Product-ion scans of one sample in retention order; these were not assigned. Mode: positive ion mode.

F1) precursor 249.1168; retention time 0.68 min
249.1172=100
163.0253=12
119.0018=9
162.9887=9
233.0691=6
194.8887=6
214.9491=5
149.9607=5
247.1418=5
166.0715=5
181.0411=5
160.0540=4
145.0150=4
136.9604=4

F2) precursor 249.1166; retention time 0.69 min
249.1162=100
181.0379=13
163.0266=10
157.0158=8
189.0447=8
151.9767=5
161.0681=4
147.9466=4
144.0055=4
102.9692=4
183.0791=4
245.9469=4
202.9991=4
227.1076=3

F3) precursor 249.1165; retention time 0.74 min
249.1166=100
207.0521=22
181.0396=13
163.0297=10
109.0999=7
224.1848=6
129.9716=4
198.9353=4
189.0359=4
161.0656=4
131.9319=4
190.9616=4
191.0618=3
79.0575=3

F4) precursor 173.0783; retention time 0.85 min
173.0781=100
150.0155=37
84.9619=16
149.9368=13
148.9800=10
153.9573=9
93.0730=8
169.9488=8
140.0275=7
113.0580=7
132.9611=7
97.9934=6
96.0525=6
133.9829=6

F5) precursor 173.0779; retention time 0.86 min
173.0767=100
150.0148=57
84.9595=26
122.0119=16
102.9690=15
134.8860=14
119.9986=10
91.9002=9
160.0645=9
130.9680=8
113.9624=8
133.9770=7
125.9641=4

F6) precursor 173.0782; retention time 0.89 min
173.0790=100
150.0140=47
84.9603=15
102.9703=14
168.0291=9
107.9487=8
125.9872=7
130.9654=7
112.9786=6
125.9637=6
104.0060=6
148.9698=6
149.9389=6
149.0377=5

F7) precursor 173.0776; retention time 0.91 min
173.0784=100
150.0139=29
122.0173=16
132.0047=15
168.0370=13
149.9453=11
90.9470=10
145.0005=10
127.1186=9
84.9587=8
170.0904=8
113.0608=8
127.0763=8
124.9999=7

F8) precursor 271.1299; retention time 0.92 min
271.1293=100
207.0520=22
251.0812=14
205.0899=7
195.0178=5
163.0234=5
249.1159=4
161.0607=4
100.9927=4
145.0480=4
189.0349=4
119.0007=4
137.0971=4
232.0589=4

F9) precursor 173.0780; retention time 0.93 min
173.0759=100
150.0132=39
122.0197=18
149.9352=12
148.9769=11
104.0111=10
84.9579=8
121.0308=8
125.9669=8
130.9649=7
139.9350=7
166.9769=7
102.9698=6
133.0711=6

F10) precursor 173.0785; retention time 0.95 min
173.0782=100
84.9597=13
148.9703=13
122.0251=11
126.9957=11
131.9362=9
150.1560=9
132.0004=9
162.0080=8
109.1021=8
155.9771=8
149.9406=8
107.9491=7
125.9619=7

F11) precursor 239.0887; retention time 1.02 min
239.0882=100
214.9243=23
215.9218=16
205.9393=11
170.9361=11
210.8900=10
155.9745=10
216.9284=9
219.9293=6

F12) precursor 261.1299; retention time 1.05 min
261.1309=100
244.9419=13
83.0528=11
218.9430=10
236.8941=10
144.9944=9
170.1527=9
186.1203=9
254.9620=9
214.9228=8
218.0758=8
259.1083=8
196.9884=7
203.1179=7

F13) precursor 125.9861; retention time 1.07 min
84.9591=100
102.9688=20
96.9939=20
84.0552=15
90.9462=14

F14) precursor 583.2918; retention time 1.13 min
583.2930=100
525.2863=8
581.2741=2
413.9545=2
478.4314=2
581.3055=2
371.9044=1
507.8021=1
563.3217=1
565.2507=1
159.0621=1
481.2671=1
324.8511=1
564.9100=1

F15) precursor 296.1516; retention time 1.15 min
296.1521=100
133.0855=24
294.1402=15
252.9447=13
107.0857=12
275.0639=11
198.9615=11
224.0615=10
282.1960=10
172.9321=10
142.9752=9
124.0688=9
237.0621=9
197.0128=9

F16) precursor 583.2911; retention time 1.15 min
583.2936=100
525.2880=11
581.2876=3
363.1686=3
419.2174=2
285.1017=2
419.2973=2
413.7637=2
526.2963=2
483.7707=2
303.7870=2
133.0835=2
250.9485=2
102.0922=2

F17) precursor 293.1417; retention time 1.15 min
293.1427=100
193.1393=22
119.0037=17
154.9307=14
222.9794=14
89.0568=12
222.0148=12
263.9036=12
133.9637=12
207.0520=12
208.0565=12
223.9273=12
248.9952=11
161.0672=11

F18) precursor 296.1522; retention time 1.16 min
296.1508=100
294.1499=25
180.9378=8
276.9144=8
177.1090=8
136.0748=8
207.0501=8
277.8551=7
270.9182=7
255.0655=7
289.8611=6
80.0553=6
167.9127=6
249.0374=6

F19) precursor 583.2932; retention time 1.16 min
583.2934=100
525.2914=9
539.2697=4
295.2912=3
473.9678=3
355.8716=2
331.1836=2
363.1638=2
366.8730=2
446.8442=2
496.3904=2
521.2455=2
564.0565=2
264.9577=2

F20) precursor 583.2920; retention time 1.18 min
583.2912=100
525.2821=6
581.2882=3
237.0536=2
527.2809=2
531.5937=2
473.2368=2
329.2472=2
217.0586=2
540.2657=2
495.4498=1
277.8550=1
475.8633=1
526.2969=1

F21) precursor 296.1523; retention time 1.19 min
296.1486=100
294.1495=63
133.0888=20
291.9084=15
272.0824=14
123.0423=13
129.0515=13
179.0001=12
202.1084=12
119.0398=12
83.0476=11
248.0747=10
89.0597=10
273.8135=10

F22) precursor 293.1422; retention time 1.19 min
293.1421=100
163.0307=12
251.0915=12
207.0556=11
121.0082=10
277.0988=10
237.1555=10
146.0240=9
174.0746=8
153.1316=8
227.1074=8
142.9994=7
159.0663=7
161.0662=7

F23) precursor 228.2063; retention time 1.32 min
181.9499=100
186.9591=32
204.9618=24
163.9369=17
97.9692=15
79.0558=13
145.9466=13
156.1193=13
158.9657=13
179.9727=13
83.0862=12
185.9639=12
106.9322=12
129.0855=12

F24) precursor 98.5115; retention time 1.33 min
87.0046=100
96.0085=56
98.5129=52
93.3110=4

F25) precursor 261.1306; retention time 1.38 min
261.1270=100
259.1029=16
193.9967=12
220.8653=10
254.9415=10
132.9006=9
170.0249=9
251.1107=9
216.9668=7
101.1057=7
146.9979=7
252.9547=7
220.9259=5

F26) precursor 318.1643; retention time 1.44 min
318.1656=100
89.0611=8
148.9997=8
211.0853=6
163.1463=6
138.0701=6
181.9235=6
156.1287=5
129.0646=5
145.0801=5
316.1522=5
227.0400=5
168.9244=5
260.9041=5

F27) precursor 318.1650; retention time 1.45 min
318.1653=100
102.0698=5
316.1585=4
301.1538=3
313.9026=3
178.1171=3
130.0678=3
259.0561=3
80.0546=3
156.1377=3
157.1341=2
272.1635=2
255.2362=2
293.9010=2

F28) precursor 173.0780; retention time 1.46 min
173.0764=100
145.0748=43
159.0816=19
122.0200=15
97.9928=14
148.9793=14
150.0120=12
84.9615=11
136.0694=9
143.9849=8
147.0725=7
145.0515=7
138.0707=7
102.9715=6

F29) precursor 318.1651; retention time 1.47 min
318.1656=100
124.0715=5
298.2072=5
129.0537=4
263.0663=4
102.0679=4
112.9195=4
190.9643=3
282.1742=3
255.2347=3
80.0528=3
159.1144=3
175.0953=3
310.9011=3

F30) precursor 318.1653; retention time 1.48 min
318.1629=100
133.0891=9
184.9897=5
210.1296=5
248.9164=4
80.0555=3
153.1304=3
116.1351=3
260.1325=3
308.1325=3
313.8979=3
95.0863=3
174.1302=3
284.1729=3

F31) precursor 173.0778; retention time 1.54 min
173.0784=100
150.0125=26
84.9598=18
133.0493=13
106.0238=10
88.0136=9
132.9572=9
87.0181=9
143.9810=9
133.9814=8
97.9899=7
112.0694=7
116.9650=6
149.9406=6

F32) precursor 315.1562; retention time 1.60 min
315.1555=100
144.0765=19
161.0661=14
251.0809=12
181.0364=10
252.0829=7
207.0476=6
290.9020=6
226.8563=6
309.9247=5
227.1060=5
174.9943=5
273.8917=5
228.9348=5

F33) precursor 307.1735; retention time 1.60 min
89.0587=100
305.1561=37
263.8981=36
177.1102=29
264.9004=23
221.1435=23
245.8951=22
166.0880=19
144.0752=18
195.1258=14
151.0933=12
115.0724=12
133.0812=12
209.0538=12

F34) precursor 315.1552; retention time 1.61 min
315.1556=100
89.0590=10
207.0548=8
177.1124=6
166.0914=6
221.1389=5
107.0671=5
161.0631=5
233.0698=5
251.0865=4
298.8463=4
291.9026=4
292.8961=4
282.9121=4

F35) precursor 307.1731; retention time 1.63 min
89.0603=100
133.0848=51
263.9070=51
221.1323=49
177.1128=46
276.1171=43
213.0195=39
255.8874=39
199.0932=35
144.0768=34
175.0900=32
265.9040=32
282.9282=31
90.0611=29

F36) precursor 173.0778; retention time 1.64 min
173.0778=100
150.0114=39
84.9593=12
148.9751=8
131.8693=6
161.0880=6
142.9851=6
104.0061=6
116.9290=6
145.0738=5
162.0056=5
126.9927=5
149.0147=5
156.9628=5

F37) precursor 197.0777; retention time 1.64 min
197.0782=100
174.9717=62
156.9645=17
161.0215=14
170.9642=13
84.9581=13
109.1026=12
149.1256=11
126.9542=10
172.9886=8
192.9809=7

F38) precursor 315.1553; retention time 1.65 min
315.1569=100
207.0515=8
100.9907=7
291.8968=6
272.9126=6
279.9140=6
219.0586=6
124.0798=6
286.8778=6
306.8675=6
249.0034=5
181.0407=5
250.9037=5
250.9321=5

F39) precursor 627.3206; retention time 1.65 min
627.3186=100
569.3192=14
197.1335=3
625.3401=3
439.8576=3
174.9741=2
459.3000=2
555.1720=2
176.9797=2
591.4503=2
159.0435=2
551.7142=2
519.4819=2
516.7805=2

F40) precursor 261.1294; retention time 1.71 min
261.1281=100
259.1167=11
253.8728=11
245.1176=10
236.9502=9
186.9266=8
137.9644=8
229.0416=8
252.9647=7
203.0912=6

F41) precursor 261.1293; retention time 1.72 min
261.1297=100
211.8953=12
117.0672=11
167.1389=10
236.9507=10
194.9436=10
234.9579=10
220.9188=9
221.0061=8
229.8951=8
250.9346=8
149.0269=7
214.9282=7
236.8924=6

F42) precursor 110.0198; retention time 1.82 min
87.0050=100
96.0090=79
100.0318=35
98.9120=20
96.1067=9

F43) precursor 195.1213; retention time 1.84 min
195.1240=100
144.9808=23
135.0473=21
172.9811=19
166.9425=15
170.9603=15
131.9556=15
169.9305=15
191.9524=14
141.9664=10
133.0883=10
188.9211=8
136.0455=5

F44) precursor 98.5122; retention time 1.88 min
87.0033=100
86.0029=30
96.0093=30
95.0148=20
86.9538=19
87.9598=9
96.9188=5

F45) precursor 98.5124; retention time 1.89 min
96.0082=100
87.0050=52
86.0019=29
92.1034=5

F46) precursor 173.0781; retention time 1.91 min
173.0784=100
150.0133=15
84.9591=11
149.9364=11
134.9875=10
113.0608=8
149.9751=7
125.9658=6
102.9697=6
90.9030=6
116.9870=6
87.0487=5
104.0075=4
153.9799=4

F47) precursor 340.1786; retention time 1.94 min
340.1779=100
310.3745=5
79.0555=3
200.9346=3
242.9254=3
265.0348=3
134.0808=3
226.1363=3
315.9281=3
80.0561=2
297.0931=2
215.0865=2
264.9313=2
129.0531=2

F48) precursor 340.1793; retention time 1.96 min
340.1780=100
89.0603=5
323.8665=4
331.2151=4
338.1672=4
133.0900=3
337.3951=2
293.9481=2
334.1168=2
102.0686=2
221.1384=2
135.9424=2
329.8835=2
271.0170=2

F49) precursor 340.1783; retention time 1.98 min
340.1776=100
133.0814=2
185.0705=1
304.1342=1
249.1529=1
251.0838=1
212.0815=1
260.8883=1
177.1053=1
277.8758=1
287.8502=1
305.8760=1
333.8901=1
171.1340=1

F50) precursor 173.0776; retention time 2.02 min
173.0779=100
150.0127=25
84.9605=18
149.9412=18
133.9787=10
101.0290=9
129.0561=8
122.0220=8
144.9788=7
171.0565=7
117.9296=6
131.9307=6
118.9821=6
145.0087=5

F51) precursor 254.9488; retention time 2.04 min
231.9334=100
213.9215=42
254.9524=31
183.9123=29
203.9375=23
236.9376=23
201.9242=19
169.9261=16
219.1179=16
87.0452=15
131.0683=14
133.9139=14
239.1434=14
204.9479=13

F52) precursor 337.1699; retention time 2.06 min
337.1695=100
207.0523=68
89.0589=55
251.0779=52
277.0923=35
144.0785=27
233.0696=23
181.0338=22
133.1130=20
242.9118=19
335.1729=19
147.1205=18
148.0599=17
312.9321=17

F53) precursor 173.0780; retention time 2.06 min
173.0768=100
150.0143=25
132.0028=18
131.9268=11
84.9579=8
136.9303=8
133.9788=8
109.1007=8
154.0153=8
126.9526=7
143.9936=7
85.9617=6
155.0382=6
155.9704=6

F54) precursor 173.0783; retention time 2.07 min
173.0779=100
113.9407=13
149.9401=13
150.0129=12
119.9530=10
126.9689=10
112.9571=9
151.9511=7
148.9707=7
95.0847=6
148.0212=6
104.9751=6
155.9775=5
128.9852=4

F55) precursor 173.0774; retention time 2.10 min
173.0797=100
150.0133=17
132.0057=14
84.9597=12
133.9813=10
145.0790=9
154.9656=9
114.9705=6
124.9724=6
126.9602=6
138.9937=6
109.1019=6
95.0834=5
168.0268=5

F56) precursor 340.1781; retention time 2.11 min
340.1790=100
338.1709=3
89.0595=2
133.0867=1
177.1108=1
80.0564=1
259.1262=1
221.1321=1

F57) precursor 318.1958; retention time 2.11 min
89.0593=100
133.0857=34
124.0809=27
177.1117=20
102.0678=16
155.0977=11
221.1347=8
80.0544=7
134.0900=7
107.0722=5
111.0735=5
142.0866=5
169.1169=5
233.0626=4

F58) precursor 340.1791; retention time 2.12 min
340.1786=100
89.0609=3
338.1740=3
133.0831=1
242.9187=1
284.1844=1
134.0916=1
259.9438=1
337.6706=1
178.1120=1
90.0628=1
338.6701=1
102.0662=1
217.0997=1

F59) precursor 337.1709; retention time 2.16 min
337.1688=100
163.0294=34
294.9186=27
251.0732=23
102.0897=20
189.1085=20
232.1259=19
151.0726=19
217.1054=19
144.0263=18
163.0773=16
166.0910=16
90.0152=15
189.0459=15

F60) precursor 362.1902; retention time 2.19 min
362.1920=100
89.0598=8
227.1987=5
80.0529=4
133.0888=3
144.0730=3
321.0733=3
351.1307=3
158.9678=2
112.0411=2
310.9191=2
356.8744=2
360.2107=2
315.2792=2

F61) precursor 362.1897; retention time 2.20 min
362.1918=100
177.1099=9
89.0583=8
133.0851=4
98.9909=3
315.8499=2
288.8668=2
308.8159=2
81.0700=2
300.9301=2
307.1333=2
156.0632=2
302.9130=2
328.8997=2

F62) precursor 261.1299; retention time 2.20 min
261.1327=100
231.0817=10
237.9433=10
244.8868=10
122.0161=9
134.9719=8
253.1422=8
254.9561=7
252.9602=5

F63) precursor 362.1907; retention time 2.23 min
362.1915=100
360.1876=3
124.0799=2
282.9106=1
267.2274=1
122.0650=1
323.8710=1
177.1115=1
178.9879=1
267.8461=1
359.6724=1
134.0866=1
153.0918=1
327.1483=1

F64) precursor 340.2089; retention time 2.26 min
89.0597=100
133.0854=87
177.1119=30
102.0670=30
124.0796=27
80.0553=24
155.0981=20
146.0922=16
111.0729=10
90.0640=9
107.0713=8
164.1028=7
151.1024=4
134.0903=4

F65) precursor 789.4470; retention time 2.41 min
789.4453=100
787.4133=1
785.4841=1
89.0595=1
769.4777=1
786.4943=1

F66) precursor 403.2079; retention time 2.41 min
403.2083=100
89.0592=55
133.0858=51
166.0891=25
177.1111=24
251.0744=15
207.0540=14
103.0374=13
144.0739=13
217.1062=11
188.1014=10
173.0783=10
163.0280=9
210.1155=8

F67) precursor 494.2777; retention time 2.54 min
494.2717=100
89.0593=61
133.0857=45
177.1118=30
102.0681=14
155.0989=10
87.0428=7
80.0547=7
124.0796=7
199.1236=6
491.2595=5
492.2662=5
491.7639=4
221.1397=4

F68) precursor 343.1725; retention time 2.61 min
343.1722=100
341.1573=15
341.1235=2
281.1381=2
217.0686=1
297.1556=1
93.0678=1
159.9815=1
161.0618=1
81.0723=1
200.0953=1
313.1023=1
341.2677=1
83.0075=1

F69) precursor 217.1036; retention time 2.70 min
217.1047=100
148.0596=5
136.0879=5
181.0353=4
194.0684=4
85.0660=4
111.0472=3

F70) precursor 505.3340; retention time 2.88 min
505.3357=100
503.3209=10
503.2528=4
133.0836=2
89.0612=2
199.1293=1
447.2472=1
450.2628=1
503.6104=1
145.0985=1
205.1629=1
159.0244=1
180.0863=1
123.1194=1

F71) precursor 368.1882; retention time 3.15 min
368.1854=100
322.1799=40
132.0087=39
307.1617=39
91.0543=30
309.0943=27
267.1188=22
94.0654=21
143.0405=20
172.0444=20
132.0870=20
83.0095=19
308.1726=18
347.0628=18

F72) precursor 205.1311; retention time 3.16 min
205.1324=100
178.1165=25
179.1230=12
144.9909=10
150.1369=9
117.0682=7
179.0805=7
129.0001=6
189.0440=6
150.1891=3

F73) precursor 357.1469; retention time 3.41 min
357.1467=100
332.1981=14
179.1384=5
314.1803=5
79.0560=5
173.0835=4
209.1268=4
119.0840=4
242.0558=4
231.1325=4
355.2527=3
92.0557=3
292.2259=3
353.1643=3

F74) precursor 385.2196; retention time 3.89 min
385.2193=100
79.0545=2
361.2349=2
360.2249=2
165.1268=1
203.1855=1
107.0872=1
342.2234=1
187.0592=1
161.1365=1
252.1177=1
111.0817=1
231.0813=1
133.0681=1

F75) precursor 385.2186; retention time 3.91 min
385.2177=100
91.0528=6
147.1147=4
361.2257=3
203.1812=3
98.9776=3
342.2221=3
383.2013=3
81.0711=3
360.2247=3
228.9920=3
87.0454=3
214.9557=2
187.0618=2

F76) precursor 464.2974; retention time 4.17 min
227.1998=100
228.2028=15
89.0601=12
133.0845=7
177.1127=5
183.1751=4
95.0845=4
461.2629=3
333.1911=3
166.0880=2
85.1022=2
97.1012=2
109.1009=2
377.2234=2

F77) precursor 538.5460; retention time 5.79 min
283.3231=100
284.3260=19
311.3617=5
521.5157=4
133.1144=3
89.0785=3
285.3284=2
538.5443=2
177.1516=1
287.2067=1
312.3671=1

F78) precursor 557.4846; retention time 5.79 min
557.4849=100
319.2055=8
499.4652=5
275.1699=3
311.3608=2
554.4734=2
554.9790=2
555.4799=2
320.2067=1
312.3690=1
513.4471=1
500.4656=1
89.0793=1
81.0872=1

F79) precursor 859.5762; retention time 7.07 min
859.5760=100
227.2002=4
855.6128=4
857.6020=2
856.6127=2
633.3867=2
545.3292=1
487.3253=1
228.2055=1
457.2810=1
659.4067=1
501.3014=1
502.3162=1
255.2295=1

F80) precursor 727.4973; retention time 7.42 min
727.4971=100
501.3044=17
502.3073=4
427.4341=3
227.1991=3
319.1357=3
413.2538=2
457.2759=2
724.5524=2
725.5366=1
473.2737=1
443.2937=1
529.3314=1
530.3441=1

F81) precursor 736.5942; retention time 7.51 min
736.5938=100
227.1995=44
367.3577=7
228.2030=6
199.1697=4
255.2328=3
311.2947=3
143.1093=3
733.4770=2
359.2698=1
95.0882=1
733.9896=1
368.3637=1
83.0835=1

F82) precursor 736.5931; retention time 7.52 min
736.5929=100
227.2003=36
228.2029=9
311.2930=5
733.4972=4
367.3607=3
143.1058=3
255.2314=3
117.0921=2
97.1016=2
499.4504=2
734.4856=2
199.1716=2
283.2610=1

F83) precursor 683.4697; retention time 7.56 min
683.4722=100
457.2775=31
458.2811=8
275.1110=4
227.2025=3
311.2980=3
681.4874=3
391.2550=2
85.1009=2
401.2121=2
399.2745=2
429.2383=2
413.2543=2
485.2984=2

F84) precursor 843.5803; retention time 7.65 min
843.5809=100
589.3574=6
839.6282=4
617.3852=4
255.2319=3
227.2003=3
840.6249=3
841.6052=3
256.2337=2
228.2005=1
545.3306=1
457.2828=1
590.3574=1
407.1915=1

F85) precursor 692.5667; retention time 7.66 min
692.5681=100
227.2003=37
311.2958=7
143.1043=7
228.2035=4
255.2397=2
689.4708=2
689.9641=2
95.0888=2
144.1092=2
414.2938=2
199.1672=2
123.1159=2
415.2991=2

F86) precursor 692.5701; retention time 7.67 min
692.5667=100
227.1992=33
228.2044=5
311.2874=5
689.4750=4
552.5295=4
199.1676=3
414.3029=3
133.0853=3
690.4720=3
200.1761=2
255.2302=2
229.2080=2
171.1302=2

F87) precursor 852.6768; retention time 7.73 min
852.6759=100
227.2000=19
255.2305=14
171.1375=10
311.2961=9
256.2355=4
807.9958=4
228.2021=3
848.5963=2
312.2965=2
245.9364=1
172.1427=1
675.9858=1
119.0853=1

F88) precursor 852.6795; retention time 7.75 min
852.6777=100
227.1987=20
255.2331=19
808.0019=14
311.2960=6
256.2325=4
199.1693=4
228.2037=3
171.1376=2
809.0010=2
309.2839=2
283.2604=2
849.5836=1
675.9764=1

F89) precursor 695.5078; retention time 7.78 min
695.5061=100
413.2584=1
171.1371=1
692.5563=1
693.4561=1
123.1267=1
147.1207=1
312.3247=1
227.2043=1
309.2761=1
551.3929=1
175.0896=1
288.1841=1
589.7649=1

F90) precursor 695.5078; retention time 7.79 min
695.5058=100
551.3901=3
149.1331=2
552.5217=2
227.1980=2
313.2682=2
309.2818=2
553.5379=2
117.0979=1
582.3612=1
691.4604=1
414.3063=1
643.4183=1
103.0370=1

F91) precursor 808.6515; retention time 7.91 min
808.6516=100
199.1681=72
309.2789=42
806.6357=24
227.2008=20
255.2332=19
283.2627=12
334.1673=10
200.1706=8
352.1723=6
306.1675=5
806.5546=5
310.2893=4
529.3484=4

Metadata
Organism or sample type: Homo sapiens
Acquired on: maXis
This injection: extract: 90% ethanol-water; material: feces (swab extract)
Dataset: AMG Veg 500 09222016
